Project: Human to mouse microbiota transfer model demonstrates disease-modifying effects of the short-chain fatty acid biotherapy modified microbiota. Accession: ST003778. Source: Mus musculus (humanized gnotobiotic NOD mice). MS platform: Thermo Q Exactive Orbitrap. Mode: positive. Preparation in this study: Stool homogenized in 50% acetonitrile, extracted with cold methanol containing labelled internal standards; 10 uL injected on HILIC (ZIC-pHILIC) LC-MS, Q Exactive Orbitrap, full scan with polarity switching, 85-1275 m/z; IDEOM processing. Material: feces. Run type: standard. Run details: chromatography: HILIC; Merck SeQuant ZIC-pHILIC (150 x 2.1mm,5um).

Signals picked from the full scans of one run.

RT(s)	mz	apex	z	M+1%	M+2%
255	111.0442	1.5e5	-	-	-
255	410.3269	1.5e5	-	-	-
255	225.0256	1.5e5	-	-	-
255	131.0634	1.3e5	-	-	-
256	335.1426	4.8e5	-	-	-
256	192.1024	4.1e5	-	-	-
256	150.1208	3.3e5	-	-	-
256	218.1391	3.3e5	-	-	-
256	177.1278	3.0e5	-	-	-
256	130.0572	1.7e5	-	-	-
256	91.0543	1.3e5	-	-	-
256	245.1754	1.3e5	-	-	-
256	221.1177	1.2e5	-	-	-
256	125.0712	1.0e5	-	-	-
257	432.2807	5.8e5	-	-	-
257	190.1088	2.8e5	-	-	-
257	371.3273	2.7e5	-	-	-
257	401.2476	1.8e5	-	-	-
257	272.2589	1.7e5	-	-	-
257	225.0958	1.6e5	-	-	-
257	140.0822	1.4e5	-	-	-
257	384.2212	1.3e5	-	-	-
257	196.1703	1.2e5	-	-	-
257	198.1494	4.9e5	-	-	-
257	127.1120	2.7e5	-	-	-
257	356.2284	2.7e5	-	-	-
257	197.1180	2.6e5	-	-	-
257	283.1527	1.6e5	-	-	-
257	256.1912	1.5e5	-	-	-
257	253.9239	1.3e5	-	-	-
258	131.1069	5.8e5	-	-	-
258	192.1599	4.3e5	-	-	-
258	240.1439	3.7e5	-	-	-
258	190.0580	3.6e5	-	-	-
258	369.1965	1.7e5	-	-	-
258	212.9364	1.2e5	-	-	-
259	139.0393	2.5e5	-	-	-
259	256.1658	1.5e5	-	-	-
259	165.1278	1.4e5	-	-	-
259	123.0999	1.3e5	-	-	-
260	182.1545	5.4e5	-	-	-
260	275.0917	2.2e5	-	-	-
260	157.0499	1.8e5	-	-	-
260	298.1862	1.7e5	-	-	-
260	319.8958	1.5e5	-	-	-
260	336.1456	1.2e5	-	-	-
260	278.1606	1.1e5	-	-	-
260	181.0863	1.1e5	-	-	-
261	340.2166	2.5e5	-	-	-
261	342.2122	2.3e5	-	-	-
261	351.7523	1.9e5	-	-	-
261	349.2657	1.3e5	-	-	-
261	149.0967	1.2e5	-	-	-
261	182.1181	1.1e5	-	-	-
261	174.0765	1.1e5	-	-	-
261	170.0815	1.1e5	-	-	-
261	140.1073	9.4e4	-	-	-
261	190.0198	9.1e4	-	-	-
262	329.0081	2.6e5	-	-	-
262	433.2846	1.4e5	-	-	-
262	220.0974	1.1e5	-	-	-
263	254.1604	2.6e5	-	-	-
263	130.0820	1.8e5	-	-	-
263	167.0707	1.4e5	-	-	-
263	139.0757	1.2e5	-	-	-
264	226.1656	4.0e5	-	-	-
264	210.1855	2.6e5	-	-	-
264	236.0921	1.8e5	-	-	-
264	226.1443	1.6e5	-	-	-
264	240.2325	1.4e5	-	-	-
264	358.2073	9.8e4	-	-	-
264	197.1541	9.2e4	-	-	-
266	215.1278	2.0e5	-	-	-
266	119.0493	1.9e5	-	-	-
266	281.1000	1.6e5	-	-	-
266	260.1283	1.3e5	-	-	-
266	353.2072	1.1e5	-	-	-
266	225.1117	9.7e4	-	-	-
266	227.1391	9.5e4	-	-	-
267	268.1759	5.1e5	1	22	-
267	200.1287	2.8e5	-	-	-
267	139.1120	2.7e5	-	-	-
267	183.0852	2.7e5	-	-	-
267	116.0708	2.2e5	-	-	-
267	258.1339	1.5e5	-	-	-
267	90.0551	1.5e5	-	-	-
267	116.1072	1.3e5	-	-	-
267	358.9188	1.2e5	-	-	-
267	254.0873	1.2e5	-	-	-
268	117.0912	4.2e5	-	-	-
268	223.1544	3.1e5	-	-	-
268	178.1078	2.8e5	-	-	-
268	144.0658	1.5e5	-	-	-
268	177.1127	1.2e5	-	-	-
268	271.1530	1.2e5	-	-	-
268	211.1441	9.2e4	-	-	-
269	228.0635	5.2e5	-	-	-
269	402.8832	1.4e5	-	-	-
269	153.1024	1.0e5	-	-	-
270	326.1603	2.1e5	-	-	-
270	307.0967	1.9e5	-	-	-
270	162.0765	1.6e5	-	-	-
270	304.2484	1.0e5	-	-	-
270	274.1652	1.0e5	-	-	-
270	310.1553	1.0e5	-	-	-
270	121.0807	9.9e4	-	-	-
271	146.1178	1.8e5	-	-	-
271	165.0550	9.0e4	-	-	-
272	188.1650	5.0e5	-	-	-
272	453.2780	1.3e5	-	-	-
272	548.8664	1.1e5	-	-	-
272	700.6267	9.6e4	-	-	-
273	179.0708	4.6e5	-	-	-
273	214.1080	2.9e5	-	-	-
273	314.1809	2.9e5	-	-	-
273	330.2128	1.5e5	-	-	-
273	145.0974	1.3e5	-	-	-
273	140.0822	1.0e5	-	-	-
273	209.0812	9.3e4	-	-	-
274	252.1586	1.5e5	-	-	-
274	106.9717	1.1e5	-	-	-
274	192.1238	1.0e5	-	-	-
275	128.1072	1.8e5	-	-	-
275	85.0641	1.1e5	-	-	-
276	150.0553	3.5e5	-	-	-
276	88.0758	3.4e5	-	-	-
276	152.1073	1.7e5	-	-	-
276	252.9287	1.7e5	-	-	-
276	131.0858	1.6e5	-	-	-
276	218.1756	1.6e5	-	-	-
276	154.1230	1.5e5	-	-	-
276	453.4100	1.3e5	-	-	-
276	137.0712	1.1e5	-	-	-
276	165.1129	9.0e4	-	-	-
277	213.1781	1.1e5	-	-	-
278	105.0336	2.1e5	-	-	-
278	292.8766	1.2e5	-	-	-
278	197.1290	9.0e4	-	-	-
278	158.1180	4.7e5	-	-	-
278	137.0964	2.0e5	-	-	-
278	262.1442	1.0e5	-	-	-
279	89.0597	1.5e5	-	-	-
279	156.1103	1.1e5	-	-	-
279	632.8480	9.4e4	-	-	-
280	370.2437	1.5e5	-	-	-
280	122.0320	1.3e5	-	-	-
280	121.0742	1.0e5	-	-	-
281	190.1443	3.4e5	-	-	-
281	300.1669	1.2e5	-	-	-
281	226.9051	1.2e5	-	-	-
281	210.1124	9.5e4	-	-	-
281	174.1208	9.2e4	-	-	-
281	127.0756	8.9e4	-	-	-
282	262.1652	9.3e4	-	-	-
283	326.1982	2.9e5	-	-	-
283	232.0585	9.0e4	-	-	-
284	305.1578	2.1e5	-	-	-
285	179.1285	2.2e5	-	-	-
285	290.8848	1.4e5	-	-	-
285	304.2486	9.4e4	-	-	-
285	245.1387	8.9e4	-	-	-
286	286.1865	2.4e5	-	-	-
286	186.1236	1.5e5	-	-	-
286	111.1170	1.0e5	-	-	-
286	196.1548	9.4e4	-	-	-
286	274.9361	9.1e4	-	-	-
287	180.1025	1.6e5	-	-	-
287	340.2041	9.7e4	-	-	-
287	153.1026	9.2e4	-	-	-
288	331.7561	2.3e5	-	-	-
288	174.1493	2.3e5	-	-	-
288	285.1812	1.5e5	-	-	-
288	253.1287	1.1e5	-	-	-
289	270.1552	2.0e5	-	-	-
289	234.2067	1.4e5	-	-	-
289	353.2074	1.2e5	-	-	-
289	227.1992	1.1e5	-	-	-
290	157.0863	2.2e5	-	-	-
291	277.2300	3.6e5	-	-	-
291	256.0622	2.0e5	-	-	-
291	215.0782	8.9e4	-	-	-
292	479.2385	3.3e5	-	-	-
292	125.0600	1.5e5	-	-	-
292	177.0914	9.0e4	-	-	-
293	275.1426	1.8e5	-	-	-
294	266.9150	9.0e4	-	-	-
295	176.0744	1.1e5	-	-	-
295	360.1813	1.1e5	-	-	-
295	126.0552	9.2e4	-	-	-
296	159.0655	5.0e5	-	-	-
296	247.0749	3.4e5	-	-	-
296	234.1856	1.7e5	-	-	-
296	334.2230	1.1e5	-	-	-
296	316.1746	1.1e5	-	-	-
296	158.0969	1.1e5	-	-	-
297	208.0974	4.6e5	-	-	-
297	333.0496	2.2e5	-	-	-
297	91.0755	2.2e5	-	-	-
297	340.3027	1.8e5	-	-	-
297	235.0556	1.4e5	-	-	-
297	150.0271	1.4e5	-	-	-
297	389.8126	1.4e5	-	-	-
297	229.0477	1.3e5	-	-	-
298	340.3286	1.5e5	-	-	-
298	340.2045	1.0e5	-	-	-
298	395.2150	9.7e4	-	-	-
298	86.0601	9.5e4	-	-	-
298	328.1758	9.2e4	-	-	-
299	195.0658	5.9e5	-	-	-
299	245.0619	2.2e5	-	-	-
299	349.2657	1.2e5	-	-	-
300	340.2266	1.8e5	-	-	-
300	201.0695	1.0e5	-	-	-
300	227.1393	9.7e4	-	-	-
300	90.0915	9.1e4	-	-	-
301	260.0324	3.8e5	-	-	-
301	134.0601	2.5e5	-	-	-
301	401.2044	2.1e5	-	-	-
301	238.1428	1.6e5	-	-	-
301	121.0554	1.6e5	-	-	-
301	121.0781	1.5e5	-	-	-
301	222.0259	1.5e5	-	-	-
301	126.0916	3.3e5	-	-	-
302	149.0600	3.8e5	-	-	-
302	131.0493	2.2e5	-	-	-
302	132.1135	1.5e5	-	-	-
302	456.3529	1.3e5	-	-	-
302	317.1343	9.0e4	-	-	-
303	171.1022	5.5e5	-	-	-
303	157.1227	2.1e5	-	-	-
303	107.0857	1.5e5	-	-	-
303	135.0806	1.0e5	-	-	-
303	185.1291	1.0e5	-	-	-
303	165.0552	9.1e4	-	-	-
304	413.2884	4.5e5	2	55	-
304	261.1325	4.1e5	-	-	-
304	144.1021	4.1e5	-	-	-
304	226.0713	3.8e5	-	-	-
304	123.0807	3.4e5	-	-	-
304	174.0554	3.0e5	-	-	-
304	201.1128	2.9e5	-	-	-
304	245.1386	2.8e5	-	-	-
304	282.1720	2.6e5	-	-	-
304	134.0639	2.6e5	-	-	-
304	177.1030	2.5e5	-	-	-
304	166.0503	2.3e5	-	-	-
304	339.0682	2.3e5	-	-	-
304	246.1127	1.9e5	-	-	-
304	127.0755	1.9e5	-	-	-
304	138.1125	1.9e5	-	-	-
304	261.1204	1.7e5	-	-	-
304	299.1491	1.7e5	-	-	-
304	357.2833	1.6e5	-	-	-
304	201.1602	1.1e5	-	-	-
304	220.0644	1.1e5	-	-	-
305	235.1182	5.9e5	-	-	-
305	279.0470	5.7e5	-	-	-
305	202.1084	5.3e5	-	-	-
305	127.0867	5.2e5	-	-	-
305	209.1029	5.0e5	-	-	-
305	189.0758	4.9e5	-	-	-
305	252.1445	4.8e5	-	-	-
305	202.1443	4.7e5	-	-	-
305	111.0554	4.6e5	-	-	-
305	312.2020	4.6e5	-	-	-
305	226.1289	4.5e5	-	-	-
305	173.0814	4.5e5	-	-	-
305	232.1192	4.5e5	-	-	-
305	616.4273	4.4e5	-	-	-
305	95.0604	4.4e5	-	-	-
305	88.0758	4.2e5	-	-	-
305	125.0962	3.8e5	-	-	-
305	100.0396	3.8e5	-	-	-
305	99.0556	3.6e5	-	-	-
305	141.0662	3.6e5	-	-	-
305	246.1339	3.4e5	-	-	-
305	95.0856	3.3e5	-	-	-
305	207.0857	3.3e5	-	-	-
305	227.1284	3.2e5	-	-	-
305	89.0711	3.2e5	-	-	-
305	142.0866	3.2e5	-	-	-
305	195.1560	3.0e5	-	-	-
305	216.1236	3.0e5	-	-	-
305	276.0902	3.0e5	-	-	-
305	221.1390	2.9e5	-	-	-
305	203.1060	2.8e5	-	-	-
305	218.0817	2.8e5	-	-	-
305	285.1325	2.6e5	-	-	-
305	358.2073	2.5e5	-	-	-
305	225.1338	2.4e5	-	-	-
305	151.0755	2.4e5	-	-	-
305	129.0548	2.3e5	-	-	-
305	244.1191	2.2e5	-	-	-
305	225.1111	2.0e5	-	-	-
305	209.0792	1.9e5	-	-	-
305	260.1498	1.9e5	-	-	-
305	153.1026	1.8e5	-	-	-
305	211.0955	1.8e5	-	-	-
305	206.1391	1.7e5	-	-	-
305	121.0808	1.6e5	-	-	-
305	149.0964	1.6e5	-	-	-
305	181.0847	1.6e5	-	-	-
305	138.0865	1.6e5	-	-	-
305	278.1605	1.5e5	-	-	-
305	205.0611	1.5e5	-	-	-
305	199.0972	1.5e5	-	-	-
305	246.1708	1.5e5	-	-	-
305	258.1339	1.4e5	-	-	-
305	137.0600	1.4e5	-	-	-
305	220.1549	1.4e5	-	-	-
305	168.1025	1.3e5	-	-	-
305	215.1392	1.3e5	-	-	-
305	381.1336	1.3e5	-	-	-
305	679.5732	1.2e5	-	-	-
306	186.1130	4.9e5	-	-	-
306	300.7064	4.9e5	-	-	-
306	130.0866	4.9e5	-	-	-
306	100.0512	4.0e5	-	-	-
306	699.2142	3.3e5	-	-	-
306	311.1609	2.9e5	-	-	-
306	228.1233	2.9e5	-	-	-
306	153.0914	2.7e5	-	-	-
306	261.0971	2.2e5	-	-	-
306	230.1394	2.1e5	-	-	-
306	111.0443	2.0e5	-	-	-
306	107.0703	1.8e5	-	-	-
306	235.0816	1.7e5	-	-	-
306	213.0885	1.5e5	-	-	-
306	257.1000	1.5e5	-	-	-
306	103.9556	1.4e5	-	-	-
306	111.0807	1.3e5	-	-	-
306	139.0756	1.1e5	-	-	-
307	154.0865	5.4e5	-	-	-
307	317.0658	5.1e5	-	-	-
307	365.2074	1.9e5	-	-	-
307	225.1967	1.6e5	-	-	-
307	464.8835	1.4e5	-	-	-
307	165.1025	1.4e5	-	-	-
307	371.2651	1.4e5	-	-	-
307	213.1235	1.3e5	-	-	-
307	362.0234	1.2e5	-	-	-
307	215.0701	1.2e5	-	-	-
307	92.0426	9.9e4	-	-	-
308	135.1017	5.8e5	-	-	-
308	117.0912	3.4e5	-	-	-
308	142.1229	3.2e5	-	-	-
308	184.9205	3.0e5	-	-	-
308	163.1233	3.0e5	-	-	-
308	243.0868	2.7e5	-	-	-
308	186.0587	2.0e5	-	-	-
308	131.0702	1.7e5	-	-	-
308	227.1389	1.3e5	-	-	-
308	187.1448	1.3e5	-	-	-
308	178.1158	9.2e4	-	-	-
308	86.0602	8.9e4	-	-	-
309	205.0978	2.0e5	-	-	-
309	96.9575	9.8e4	-	-	-
310	162.9294	2.9e5	-	-	-
310	402.8831	2.3e5	-	-	-
310	121.0742	2.0e5	-	-	-
310	227.1992	1.9e5	-	-	-
310	679.4515	1.4e5	-	-	-
310	223.1070	1.2e5	-	-	-
310	123.0404	1.2e5	-	-	-
310	310.1287	1.1e5	-	-	-
310	185.1292	9.5e4	-	-	-
311	188.1288	3.5e5	-	-	-
311	229.1814	2.4e5	-	-	-
311	222.1128	1.6e5	-	-	-
311	213.1778	1.5e5	-	-	-
311	147.0636	1.2e5	-	-	-
311	238.1451	1.0e5	-	-	-
311	130.0502	1.0e5	-	-	-
312	170.1180	5.1e5	-	-	-
312	101.0817	4.9e5	-	-	-
312	192.0662	4.2e5	-	-	-
312	340.8816	4.1e5	-	-	-
312	97.9914	4.0e5	-	-	-
312	156.1022	3.5e5	-	-	-
312	132.1022	2.2e5	-	-	-
312	375.2395	1.6e5	-	-	-
312	184.1450	1.3e5	-	-	-
312	446.8469	1.2e5	-	-	-
313	380.9009	2.9e5	-	-	-
313	335.1029	2.0e5	-	-	-
313	155.1181	1.4e5	-	-	-
313	172.0895	1.3e5	-	-	-
313	93.0700	1.2e5	-	-	-
313	98.0600	1.2e5	-	-	-
313	334.8731	1.1e5	-	-	-
313	374.8576	8.9e4	-	-	-
314	100.1031	5.9e5	-	-	-
314	100.0929	2.2e5	-	-	-
314	212.0333	1.9e5	-	-	-
314	139.0504	1.8e5	-	-	-
314	389.8122	1.6e5	-	-	-
314	129.9573	1.4e5	-	-	-
314	486.8666	1.3e5	-	-	-
314	102.1278	1.0e5	-	-	-
314	288.0936	1.0e5	-	-	-
